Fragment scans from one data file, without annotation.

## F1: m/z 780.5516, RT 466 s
WEAK: 121.1012 / 135.1169 / 575.5033
MEDIUM: 146.9819 / 597.4857 / 721.4785
VERY STRONG: 780.5524

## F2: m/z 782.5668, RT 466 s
WEAK: 57.0701 / 67.0543 / 69.0700 / 71.0731 / 71.0856 / 81.0699 / 83.0856 / 85.1013 / 95.0856 / 97.1012 / 109.1012 / 577.5189
STRONG: 86.0965 / 146.9819 / 599.5006 / 723.4930
VERY STRONG: 782.5672

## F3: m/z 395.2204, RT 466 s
WEAK: 245.1942 / 249.1702
MEDIUM: 208.1699 / 209.1539 / 220.1674 / 226.9517 / 227.1835 / 229.1993 / 251.1812 / 267.1761 / 363.3063 / 393.2199
STRONG: 90.9768 / 221.1753 / 226.1804 / 236.1623 / 244.1909 / 362.3030 / 395.2204
VERY STRONG: 228.1961 / 250.1779 / 266.1729

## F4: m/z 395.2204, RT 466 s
MEDIUM: 69.0700 / 116.9722 / 158.9954 / 173.0109 / 177.0059
STRONG: 174.9902 / 189.0057 / 313.1671 / 354.1938 / 367.1991 / 372.2045
VERY STRONG: 331.1779 / 349.1887

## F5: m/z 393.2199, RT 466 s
MEDIUM: 307.1356 / 309.1514 / 311.1665 / 327.1620 / 370.2041 / 393.2214
STRONG: 352.1935
VERY STRONG: 329.1776 / 347.1881

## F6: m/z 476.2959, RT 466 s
STRONG: 81.0186 / 90.9767 / 266.1728 / 362.3033 / 408.3083
VERY STRONG: 236.1623 / 250.1779

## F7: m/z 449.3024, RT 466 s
WEAK: 90.9767
VERY STRONG: 449.3028

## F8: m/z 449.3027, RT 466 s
MEDIUM: 90.9768
VERY STRONG: 449.3032

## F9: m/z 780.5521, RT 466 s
WEAK: 121.1013 / 135.1170 / 575.5035
MEDIUM: 146.9819 / 597.4861 / 721.4789
VERY STRONG: 780.5530

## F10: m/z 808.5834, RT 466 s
WEAK: 393.2202 / 476.2962
MEDIUM: 90.9768 / 221.1755 / 226.1805 / 228.1962 / 236.1624 / 244.1911 / 266.1730 / 362.3032 / 395.2206 / 449.3027 / 782.5674
STRONG: 250.1781 / 409.3120
VERY STRONG: 408.3089

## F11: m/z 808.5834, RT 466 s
WEAK: 67.0544 / 71.0731 / 81.0700 / 83.0856 / 93.0701 / 95.0857 / 97.1013 / 109.1014 / 121.1014 / 135.1170 / 603.5350
MEDIUM: 69.0700
STRONG: 86.0965 / 146.9820 / 625.5170 / 749.5101
VERY STRONG: 808.5838

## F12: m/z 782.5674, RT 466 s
WEAK: 393.2202 / 476.2962
MEDIUM: 90.9768 / 221.1755 / 226.1805 / 228.1962 / 236.1624 / 244.1911 / 266.1730 / 362.3032 / 395.2206 / 449.3027 / 782.5674
STRONG: 250.1781 / 409.3120
VERY STRONG: 408.3089

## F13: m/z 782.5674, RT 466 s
WEAK: 57.0702 / 67.0544 / 69.0700 / 71.0731 / 71.0856 / 81.0700 / 83.0856 / 85.1013 / 95.0856 / 97.1013 / 109.1014 / 577.5198
STRONG: 86.0965 / 146.9820 / 599.5013 / 723.4939
VERY STRONG: 782.5678

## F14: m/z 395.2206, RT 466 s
MEDIUM: 69.0701 / 116.9721 / 173.0111
STRONG: 174.9903 / 189.0060 / 313.1673 / 354.1943 / 367.1994 / 372.2048
VERY STRONG: 331.1783 / 349.1890

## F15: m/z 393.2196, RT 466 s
WEAK: 245.1940 / 249.1702
MEDIUM: 158.9642 / 208.1697 / 209.1537 / 220.1672 / 226.9514 / 227.1832 / 229.1992 / 251.1809 / 267.1761
STRONG: 221.1751 / 226.1802 / 236.1620 / 244.1907 / 362.3026
VERY STRONG: 90.9767 / 228.1958 / 250.1777 / 266.1726 / 393.2198

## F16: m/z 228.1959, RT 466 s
STRONG: 81.0699 / 83.0855 / 97.1012
VERY STRONG: 95.0855 / 109.1012 / 175.1482 / 193.1588

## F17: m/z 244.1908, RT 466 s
MEDIUM: 107.9668 / 198.1854 / 226.1802
STRONG: 69.0700 / 81.0699 / 95.0855 / 97.1012 / 107.0856 / 121.1012 / 244.1908
VERY STRONG: 83.0855 / 163.1482 / 181.1587

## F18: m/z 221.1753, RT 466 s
MEDIUM: 108.0420 / 113.0084 / 136.0735 / 150.0891 / 164.1048 / 178.1203 / 192.1360
VERY STRONG: 81.0186 / 94.0264

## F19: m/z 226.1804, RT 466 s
STRONG: 67.0544 / 93.0700 / 107.0856 / 131.0858 / 149.1328 / 163.1483 / 180.1752 / 191.1434 / 209.1538
VERY STRONG: 81.0700 / 95.0856 / 173.1328 / 226.1805

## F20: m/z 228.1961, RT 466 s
MEDIUM: 111.0805 / 119.0857 / 133.1013 / 147.1170 / 151.1484
STRONG: 67.0544 / 69.0700 / 81.0700 / 83.0856 / 97.1013 / 211.1695 / 228.1958
VERY STRONG: 95.0856 / 109.1013 / 175.1484 / 193.1590

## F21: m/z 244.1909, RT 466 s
STRONG: 81.0700 / 83.0856
VERY STRONG: 97.1013 / 107.9669 / 163.1483 / 181.1588

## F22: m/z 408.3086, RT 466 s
WEAK: 180.0998 / 222.1828
MEDIUM: 108.0421 / 113.0084 / 122.0577 / 136.0735 / 150.0891 / 164.1048 / 178.1204 / 192.1358 / 206.1516 / 220.1674 / 248.1623 / 362.3029
STRONG: 94.0264 / 221.1753 / 266.1729
VERY STRONG: 81.0186 / 236.1623 / 250.1780

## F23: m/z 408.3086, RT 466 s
STRONG: 266.1732
VERY STRONG: 81.0187 / 236.1624 / 250.1781

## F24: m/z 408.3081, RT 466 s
WEAK: 122.0576 / 180.0995 / 222.1827
MEDIUM: 108.0419 / 113.0083 / 136.0733 / 150.0889 / 164.1047 / 178.1202 / 192.1359 / 206.1514 / 220.1672 / 248.1625 / 362.3025
STRONG: 94.0263 / 221.1749 / 266.1725
VERY STRONG: 81.0185 / 236.1620 / 250.1777

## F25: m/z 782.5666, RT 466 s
WEAK: 57.0701 / 67.0544 / 69.0700 / 71.0731 / 71.0856 / 81.0699 / 83.0855 / 85.1012 / 95.0855 / 97.1012 / 109.1012
MEDIUM: 577.5182
STRONG: 86.0965 / 146.9818 / 599.5002 / 723.4928
VERY STRONG: 782.5665

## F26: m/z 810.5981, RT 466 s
WEAK: 90.9767 / 220.1674 / 395.2203 / 449.3024
MEDIUM: 221.1753 / 226.1804 / 228.1960 / 236.1623 / 244.1909 / 266.1729 / 362.3030
STRONG: 250.1779 / 409.3118
VERY STRONG: 408.3086

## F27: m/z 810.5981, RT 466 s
WEAK: 57.0701 / 67.0544 / 69.0700 / 71.0731 / 71.0856 / 81.0700 / 83.0856 / 85.1013 / 95.0856 / 97.1013 / 109.1013 / 605.5500
MEDIUM: 86.0965 / 627.5319
STRONG: 146.9819 / 751.5246
VERY STRONG: 810.5986

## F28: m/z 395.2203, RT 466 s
MEDIUM: 116.9718 / 158.9952 / 173.0109 / 177.0058
STRONG: 69.0700 / 174.9902 / 189.0058 / 313.1671 / 367.1991 / 372.2044
VERY STRONG: 331.1779 / 349.1885 / 354.1938

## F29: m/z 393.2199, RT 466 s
MEDIUM: 307.1355 / 309.1513 / 311.1664 / 327.1618 / 370.2039 / 393.2197
STRONG: 352.1935
VERY STRONG: 329.1776 / 347.1880

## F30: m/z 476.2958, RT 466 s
WEAK: 90.9767 / 220.1674 / 395.2203 / 449.3024
MEDIUM: 221.1753 / 226.1804 / 228.1960 / 236.1623 / 244.1909 / 266.1729 / 362.3030
STRONG: 250.1779 / 409.3118
VERY STRONG: 408.3086

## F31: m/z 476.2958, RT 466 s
MEDIUM: 94.0264 / 220.1674
STRONG: 81.0186 / 90.9767 / 266.1729 / 362.3030
VERY STRONG: 236.1622 / 250.1778 / 408.3084

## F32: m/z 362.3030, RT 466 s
WEAK: 237.1656 / 249.1702
MEDIUM: 90.9767 / 206.1517 / 208.1699 / 209.1539 / 220.1674 / 222.1831 / 227.1836 / 229.1993 / 245.1942 / 251.1812 / 267.1762
STRONG: 221.1753 / 226.1804 / 236.1623 / 244.1909 / 362.3030
VERY STRONG: 228.1960 / 250.1779 / 266.1729

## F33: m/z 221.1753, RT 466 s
WEAK: 207.1551 / 209.1776 / 210.1571
MEDIUM: 158.9643 / 206.1517 / 211.1695
STRONG: 90.9767 / 208.1699 / 209.1539
VERY STRONG: 221.1753

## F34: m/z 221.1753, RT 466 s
VERY STRONG: 81.0186 / 94.0264

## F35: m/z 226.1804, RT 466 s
MEDIUM: 79.0543 / 83.0856 / 97.0649 / 109.1013 / 111.0805 / 121.1013 / 147.1169 / 208.1698
STRONG: 67.0544 / 93.0700 / 107.0856 / 131.0857 / 149.1326 / 163.1483 / 180.1748 / 191.1431 / 209.1537
VERY STRONG: 81.0700 / 95.0856 / 173.1327 / 226.1803

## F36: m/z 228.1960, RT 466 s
MEDIUM: 93.0700 / 97.0648 / 107.0855 / 111.0805 / 119.0856 / 123.1168 / 135.1169 / 137.0963 / 147.1169 / 151.1483 / 211.1694
STRONG: 67.0544 / 69.0700 / 81.0700 / 83.0856 / 97.1012 / 133.1013 / 228.1959
VERY STRONG: 95.0856 / 109.1012 / 175.1483 / 193.1588

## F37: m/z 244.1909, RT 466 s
STRONG: 69.0700 / 81.0700 / 95.0856 / 97.1013 / 107.0856 / 107.9669 / 121.1013 / 244.1907
VERY STRONG: 83.0856 / 163.1483 / 181.1588

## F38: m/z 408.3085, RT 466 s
WEAK: 222.1830
MEDIUM: 108.0420 / 122.0578 / 136.0735 / 150.0890 / 164.1048 / 178.1204 / 192.1360 / 206.1516 / 220.1673 / 248.1621 / 362.3029
STRONG: 94.0264 / 221.1752 / 266.1728
VERY STRONG: 81.0186 / 236.1622 / 250.1778

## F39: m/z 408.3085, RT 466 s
MEDIUM: 362.3025
STRONG: 94.0264 / 266.1730
VERY STRONG: 81.0186 / 236.1622 / 250.1779

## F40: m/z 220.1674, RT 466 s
VERY STRONG: 220.1674

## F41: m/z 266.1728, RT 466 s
WEAK: 220.1673
VERY STRONG: 266.1727

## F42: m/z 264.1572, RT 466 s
VERY STRONG: 264.1572

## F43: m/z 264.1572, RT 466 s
VERY STRONG: 264.1572

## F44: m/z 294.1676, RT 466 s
VERY STRONG: 294.1676

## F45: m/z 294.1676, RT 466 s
STRONG: 266.1728 / 294.1675
VERY STRONG: 248.1623

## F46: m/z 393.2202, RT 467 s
WEAK: 365.1992
MEDIUM: 307.1358 / 309.1514 / 311.1666 / 327.1622 / 370.2041 / 393.2200
STRONG: 352.1937
VERY STRONG: 329.1777 / 347.1883

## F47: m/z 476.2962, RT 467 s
STRONG: 81.0186 / 90.9768 / 266.1730 / 362.3033 / 408.3088
VERY STRONG: 236.1624 / 250.1781

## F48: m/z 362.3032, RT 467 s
VERY STRONG: 362.3031

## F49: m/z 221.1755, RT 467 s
MEDIUM: 108.0421 / 113.0085 / 136.0735 / 150.0892 / 164.1050
VERY STRONG: 81.0187 / 94.0265

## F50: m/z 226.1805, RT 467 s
STRONG: 67.0544 / 93.0701 / 107.0857 / 131.0858 / 149.1327 / 163.1484 / 191.1433 / 209.1539
VERY STRONG: 81.0700 / 95.0857 / 173.1328 / 226.1806

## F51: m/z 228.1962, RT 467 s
MEDIUM: 111.0806 / 119.0858 / 147.1171 / 151.1485 / 211.1696
STRONG: 67.0545 / 69.0701 / 81.0700 / 83.0857 / 97.1013 / 133.1015 / 228.1961
VERY STRONG: 95.0857 / 109.1014 / 175.1485 / 193.1591

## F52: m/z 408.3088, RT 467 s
WEAK: 122.0578 / 180.0997 / 222.1832
MEDIUM: 108.0420 / 113.0084 / 136.0737 / 150.0893 / 164.1049 / 178.1206 / 192.1362 / 206.1518 / 220.1675 / 248.1625 / 362.3031
STRONG: 94.0265 / 221.1754 / 266.1730
VERY STRONG: 81.0187 / 236.1624 / 250.1781

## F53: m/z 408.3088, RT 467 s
STRONG: 266.1732
VERY STRONG: 81.0187 / 236.1624 / 250.1781

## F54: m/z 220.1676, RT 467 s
VERY STRONG: 220.1676

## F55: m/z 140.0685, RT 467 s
VERY STRONG: 80.9480 / 140.0685

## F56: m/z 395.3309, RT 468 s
MEDIUM: 57.0701 / 83.0856 / 173.0109 / 174.9901 / 177.0058 / 189.0056 / 251.1795 / 269.1902 / 311.2367 / 367.1991 / 377.3199
STRONG: 125.1326 / 313.1670 / 354.1936 / 372.2043
VERY STRONG: 69.0700 / 331.1778 / 349.1886 / 395.3311

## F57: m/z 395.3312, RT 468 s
MEDIUM: 57.0702 / 83.0857 / 158.9953 / 173.0111 / 174.9903 / 177.0060 / 189.0060 / 251.1797 / 269.1904 / 311.2372 / 367.1993 / 377.3208
STRONG: 125.1327 / 313.1673 / 354.1942 / 372.2048
VERY STRONG: 69.0701 / 331.1782 / 349.1890 / 395.3316

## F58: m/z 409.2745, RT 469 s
WEAK: 81.0185 / 105.0368 / 236.1619 / 237.1654 / 250.1775 / 251.1814 / 345.2758
VERY STRONG: 409.2743

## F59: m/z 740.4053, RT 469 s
WEAK: 221.0424
MEDIUM: 72.0809 / 468.1547 / 604.2798
VERY STRONG: 423.0967 / 740.4020

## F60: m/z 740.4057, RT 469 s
WEAK: 221.0424
MEDIUM: 72.0809 / 468.1552 / 604.2803
VERY STRONG: 423.0971 / 740.4040

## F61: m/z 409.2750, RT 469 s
WEAK: 94.0265 / 105.0370 / 236.1621 / 237.1656 / 250.1779 / 266.1730 / 267.1763 / 363.3065
MEDIUM: 81.0186 / 251.1813
VERY STRONG: 409.2747

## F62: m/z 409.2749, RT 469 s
VERY STRONG: 409.2749

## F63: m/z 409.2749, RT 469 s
WEAK: 94.0264 / 105.0369 / 236.1621 / 237.1655 / 250.1776 / 266.1726 / 267.1759 / 345.2765 / 363.3059
MEDIUM: 81.0186 / 251.1812
VERY STRONG: 409.2745
